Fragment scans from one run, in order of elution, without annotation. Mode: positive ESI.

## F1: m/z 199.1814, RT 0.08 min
#mz	Abund
75.1011	66
83.0864	149
100.0771	744
111.1179	105
114.0565	311
126.9728	79
131.9758	417
144.9836	106
149.9853	201
177.9821	97
199.1806	999

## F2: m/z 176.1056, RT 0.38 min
#mz	Abund
82.0532	468
83.0617	56
88.0230	287
93.0461	66
93.0713	59
94.0537	188
95.0616	118
108.0698	268
120.0569	77
120.9049	49
134.0715	596
135.0792	999
135.1184	72
149.0245	54
150.0568	325
161.0833	68
176.1057	764

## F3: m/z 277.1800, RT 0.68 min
#mz	Abund
86.0614	19
87.0446	510
88.0485	16
90.9780	10
105.0713	12
130.0873	17
149.0250	53
158.0834	44
172.0967	999
173.0834	16
173.1026	107
213.9261	35
215.9038	12
232.1199	28
253.8849	41
272.9256	14

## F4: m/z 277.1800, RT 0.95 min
#mz	Abund
86.0613	22
87.0446	576
88.0487	16
122.0341	10
130.0872	14
149.0232	73
155.0720	19
158.0831	52
172.0967	999
173.1005	121
213.9243	26
232.1185	12
253.8840	40
272.9244	11

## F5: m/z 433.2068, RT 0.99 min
#mz	Abund
83.0505	57
89.0246	11
111.0446	140
113.0607	30
123.1106	10
127.0771	44
129.0562	52
130.9818	11
137.8581	10
155.0702	999
156.0760	108
173.0808	201
174.0860	22
217.1104	153
218.1123	15
313.0299	11
327.0190	13
345.1591	16
389.1878	93
390.1885	15
433.2064	338

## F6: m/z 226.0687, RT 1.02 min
#mz	Abund
86.0610	58
90.9772	347
126.8723	19
128.9521	37
146.9637	21
158.0812	999
158.9663	24
159.0867	110
163.9423	86
181.9521	33
184.9711	39
203.9412	78
208.9452	24

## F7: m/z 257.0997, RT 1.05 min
#mz	Abund
84.9612	69
87.0449	74
89.0607	103
111.0446	60
123.1182	87
155.0723	70
216.2309	76
234.9598	105
241.8983	66
248.9462	67
253.8844	91
257.0990	999

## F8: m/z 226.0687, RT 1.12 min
#mz	Abund
86.0613	90
90.9771	297
113.9647	20
128.9514	26
146.9622	24
158.0811	999
159.0865	117
163.9423	118
181.9534	81
184.9711	40
186.9586	19
203.9405	68
208.9461	26
220.9078	24
226.0718	20

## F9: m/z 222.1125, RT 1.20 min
#mz	Abund
79.9043	38
91.0554	61
106.9650	35
113.9654	172
119.0511	239
132.9603	145
135.0454	59
137.9563	40
137.9659	191
141.9602	143
153.9808	44
155.9748	999
156.9847	325
159.9472	50
159.9708	200
163.0410	172
174.9958	246
177.9563	679
178.1252	246
200.9724	644
222.1160	640

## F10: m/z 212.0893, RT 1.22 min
#mz	Abund
83.0226	75
88.0721	76
88.0771	371
111.9157	59
130.0864	999
144.0670	289
212.0927	541

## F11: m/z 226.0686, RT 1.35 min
#mz	Abund
86.0615	68
90.9771	245
95.0867	15
128.9519	23
146.9631	25
155.9760	18
158.0812	999
159.0846	111
160.0985	16
163.9425	80
179.9566	18
181.9535	71
184.9712	27
203.9405	38
208.9472	22
220.9093	25
226.0720	36

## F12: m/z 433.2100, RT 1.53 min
#mz	Abund
83.0505	74
90.9780	18
109.0719	11
111.0443	148
127.0769	63
129.0562	47
155.0703	999
156.0760	126
173.0810	228
174.0856	15
217.1070	169
218.1132	15
345.1577	19
389.1879	67
390.1919	22
433.2069	405

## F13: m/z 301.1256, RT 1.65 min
#mz	Abund
75.7759	40
87.0456	187
88.1765	39
89.0609	88
129.7285	40
301.1253	999

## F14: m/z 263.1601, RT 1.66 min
#mz	Abund
86.0614	49
87.0446	135
158.0834	999
159.0846	100
160.0889	11
172.0992	192
173.1023	10
212.9371	10
218.1056	53

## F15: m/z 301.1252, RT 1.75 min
#mz	Abund
87.0453	106
172.0984	54
280.9759	48
301.1256	999

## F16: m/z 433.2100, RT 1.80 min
#mz	Abund
83.0504	57
90.9777	13
111.0443	131
127.0761	35
129.0560	34
155.0702	999
156.0758	99
173.0809	162
174.0867	12
217.1105	142
218.1131	19
261.1344	11
345.1611	16
389.1802	80
390.1896	15
433.2071	337

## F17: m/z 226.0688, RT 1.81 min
#mz	Abund
84.9604	15
86.0615	70
87.0452	30
89.0745	13
90.9771	322
105.9361	15
128.9525	15
130.0874	35
146.9628	29
158.0811	999
158.9662	26
159.0864	88
163.9426	114
181.9535	62
184.9702	23
186.9579	20
226.0714	59

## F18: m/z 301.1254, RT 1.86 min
#mz	Abund
86.0974	60
87.0451	87
157.8067	42
158.0825	72
172.0977	104
264.2728	51
301.1253	999

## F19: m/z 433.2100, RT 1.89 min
#mz	Abund
83.0497	79
83.0867	20
89.0609	14
90.9778	11
111.0456	153
113.0607	12
127.0769	49
129.0564	44
148.0990	10
155.0702	999
156.0757	109
173.0808	227
174.0854	28
199.0981	11
202.1093	11
217.1106	173
220.9371	13
261.1357	20
323.6935	11
345.1589	18
389.1813	67
390.1905	22
433.2070	284

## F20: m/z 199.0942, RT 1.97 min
#mz	Abund
80.9792	20
83.0867	35
84.9606	34
85.9387	27
88.9691	174
90.9490	54
97.0087	28
100.0763	214
101.0612	44
106.9807	48
106.9936	124
107.9518	46
114.9731	96
125.0027	256
125.9627	198
128.9509	999
130.0882	142
131.9754	51
132.9601	29
135.9472	367
146.9614	951
148.9780	34
153.9582	229
155.0725	28
155.9767	132
158.0049	118
158.9614	402
176.0158	106
176.9746	185
177.9583	57
177.9816	31
178.0727	28
194.9465	125
199.0970	242

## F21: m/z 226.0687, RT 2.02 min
#mz	Abund
84.9610	24
86.0614	73
87.0452	19
90.9772	292
128.9525	49
130.0878	66
144.1033	20
146.9632	22
157.0719	13
158.0812	999
158.9651	14
159.0847	87
163.9402	126
179.9570	18
181.9534	73
184.9733	13
186.9584	16
203.9407	14
226.0708	48

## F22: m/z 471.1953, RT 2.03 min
#mz	Abund
87.0455	275
158.0836	44
172.0968	999
173.1020	114
211.7584	30
240.0856	71
254.0999	466
303.3661	34
322.1646	42
361.7680	38
366.9319	33
392.0064	40

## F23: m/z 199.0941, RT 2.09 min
#mz	Abund
84.9609	46
86.0612	34
88.9690	250
90.9491	43
97.0091	34
100.0762	222
101.0611	33
102.0923	37
105.9361	32
106.9807	30
106.9930	101
107.9519	118
108.9598	42
112.9845	29
114.9732	121
115.9800	32
125.0028	295
125.9625	115
128.9509	999
130.0880	140
131.9755	125
135.9454	470
146.9614	897
149.9860	42
153.9558	314
155.9769	131
158.0042	59
158.9613	460
159.9708	42
174.9959	49
176.0158	109
176.9741	121
177.9583	109
177.9824	38
194.9466	157
199.0941	500

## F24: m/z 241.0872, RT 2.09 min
#mz	Abund
86.0613	46
87.0446	710
88.0488	77
102.0925	11
123.1180	12
158.0812	237
159.0866	25
172.0968	999
173.1003	223
174.1038	19
194.9465	49
195.1242	13
197.0145	13
217.9621	25

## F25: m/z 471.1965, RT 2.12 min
#mz	Abund
87.0446	216
158.0821	26
172.0968	999
173.1021	77
194.0807	27
240.0878	108
254.0997	455
255.1050	43
270.2746	19
284.9268	22
294.8678	21
329.7574	23
349.3516	25

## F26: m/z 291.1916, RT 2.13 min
#mz	Abund
86.0611	21
87.0446	728
99.0449	21
101.0613	206
123.1179	18
130.0884	23
145.0509	25
172.0968	493
173.1017	31
186.1153	999
187.1183	92
202.1100	42
249.1905	24
250.9411	21

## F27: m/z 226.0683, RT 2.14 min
#mz	Abund
86.0614	91
90.9771	563
128.9524	89
130.0885	20
146.9628	22
158.0812	999
158.9657	70
159.0869	99
161.9713	23
163.9402	184
181.9529	117
186.9583	29
226.0718	44

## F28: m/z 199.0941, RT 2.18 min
#mz	Abund
83.0864	23
84.9607	39
86.0610	24
88.9649	23
88.9698	144
90.9483	69
95.9419	20
100.0764	230
101.0611	37
106.8754	22
106.9803	34
106.9934	131
107.9516	51
114.0923	27
114.9731	107
125.0041	240
125.9628	147
128.9508	999
130.0879	142
131.9753	36
135.9453	362
139.0759	23
146.9613	790
148.9781	47
149.9857	39
153.9562	294
155.9767	114
156.9845	36
158.0047	121
158.9613	336
176.0153	51
176.9739	126
177.9594	104
177.9810	31
194.9462	94
199.0944	369

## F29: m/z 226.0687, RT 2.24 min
#mz	Abund
83.0871	22
86.0613	44
87.0454	21
90.9771	547
110.1122	22
124.0753	23
128.9523	33
146.9628	51
158.0812	999
159.0869	103
163.9403	186
181.9532	118
186.9585	42
203.9405	22

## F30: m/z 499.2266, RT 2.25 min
#mz	Abund
87.0454	335
101.0611	237
146.0013	48
172.0966	999
186.1150	728
187.1187	70
194.0811	58
202.8090	74
254.0996	411
268.1150	833
280.0816	62

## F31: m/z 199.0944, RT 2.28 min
#mz	Abund
83.0866	47
84.9610	30
86.0614	38
88.9697	176
90.9490	64
97.0090	53
100.0761	281
101.0610	34
106.9807	27
106.9934	62
107.9518	67
111.0457	187
114.9730	136
125.0043	233
125.9626	154
128.9509	976
130.0878	147
131.9755	57
135.9471	409
146.9614	999
149.9859	47
153.0936	25
153.9562	292
154.9617	34
155.0720	35
155.9763	97
158.0050	116
158.9635	493
176.0148	68
176.9750	171
177.9583	54
194.9457	66
199.0973	550

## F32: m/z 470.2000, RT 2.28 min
#mz	Abund
87.0447	346
101.0609	95
122.9258	49
158.0830	57
172.0967	999
173.1021	80
186.1127	411
194.0807	61
236.2834	51
239.0886	539
240.0893	84
254.0996	793
291.1590	50
446.9955	48

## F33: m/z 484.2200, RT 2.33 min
#mz	Abund
75.0949	25
87.0456	315
101.0602	282
127.8498	26
158.0832	35
172.0968	999
173.1018	49
186.1126	839
187.1167	75
194.0808	94
197.8696	25
208.0965	49
219.8239	29
239.0896	235
240.0908	44
254.0996	413
255.1086	28
268.1154	892
269.1236	130
276.9850	24
318.3480	27
336.3634	26
476.9183	30

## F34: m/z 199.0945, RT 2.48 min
#mz	Abund
75.1010	34
84.9607	36
88.9689	179
90.9488	34
91.0554	40
97.0091	26
100.0772	209
100.1164	28
101.0612	105
106.9805	45
106.9934	90
107.0506	99
107.9516	88
111.0453	27
114.9731	103
125.0041	310
125.9613	210
128.1447	27
128.9508	999
130.0880	157
131.9761	125
135.9455	346
139.0773	44
146.9613	742
149.9853	28
153.0921	29
153.9559	278
155.9762	80
158.0048	134
158.9636	373
176.0153	88
176.9720	178
177.9581	47
177.9805	42
194.9452	91
199.0940	282

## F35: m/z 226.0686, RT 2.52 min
#mz	Abund
84.9606	28
86.0611	43
87.0450	25
90.9772	549
93.0713	31
128.9517	37
130.0875	24
146.9633	27
158.0811	999
159.0870	114
163.9401	158
181.9535	122
185.1173	23
213.1162	27
220.9077	26

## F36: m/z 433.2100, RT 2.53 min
#mz	Abund
83.0505	55
83.0868	12
87.0446	75
90.9778	19
101.0611	47
111.0456	143
113.0609	11
127.0771	49
129.0562	44
137.0613	10
155.0702	999
156.0736	85
173.0808	211
174.0860	15
202.1097	39
216.1257	42
217.1104	157
218.1123	17
220.9364	12
261.1374	12
355.7477	10
389.1807	99
390.1912	11
433.2069	337

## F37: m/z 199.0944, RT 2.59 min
#mz	Abund
83.0867	26
84.9607	27
88.9698	155
90.9488	53
97.0084	27
97.0293	31
100.0763	249
101.0610	96
105.9362	26
106.9933	115
107.0507	105
107.9519	102
114.0563	33
114.9729	38
115.9802	35
125.0028	332
125.9624	115
128.9509	999
130.0790	25
130.0880	122
131.9759	115
135.9456	320
140.0718	30
146.9613	863
149.9857	36
153.0930	131
153.9579	259
155.9764	115
158.0048	103
158.9614	431
176.0151	47
176.9745	211
177.9581	53
177.9813	48
194.9460	43
199.0942	414

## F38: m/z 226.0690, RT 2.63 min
#mz	Abund
84.9608	40
86.0563	20
86.0611	74
90.9771	790
125.9623	23
128.9521	39
146.9625	49
158.0811	999
158.9660	27
159.0856	82
163.9403	188
181.9530	144
186.9586	49
226.0708	56

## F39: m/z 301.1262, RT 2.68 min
#mz	Abund
81.0710	95
84.0817	56
87.0452	89
123.1186	249
143.0947	89
145.0516	63
202.1104	235
281.1445	60
301.1253	999

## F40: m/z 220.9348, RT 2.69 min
#mz	Abund
90.9772	999
92.0245	36
119.0508	237
135.0454	52
155.9634	36
163.0407	73
163.0773	156
174.9863	52
175.0293	77
178.1226	283

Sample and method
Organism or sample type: Zea mays
Acquired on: Q-Exactive
Method: Q-Exactive LC-MS/MS
Health: healthy
Data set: 3D-Maize I
Accession: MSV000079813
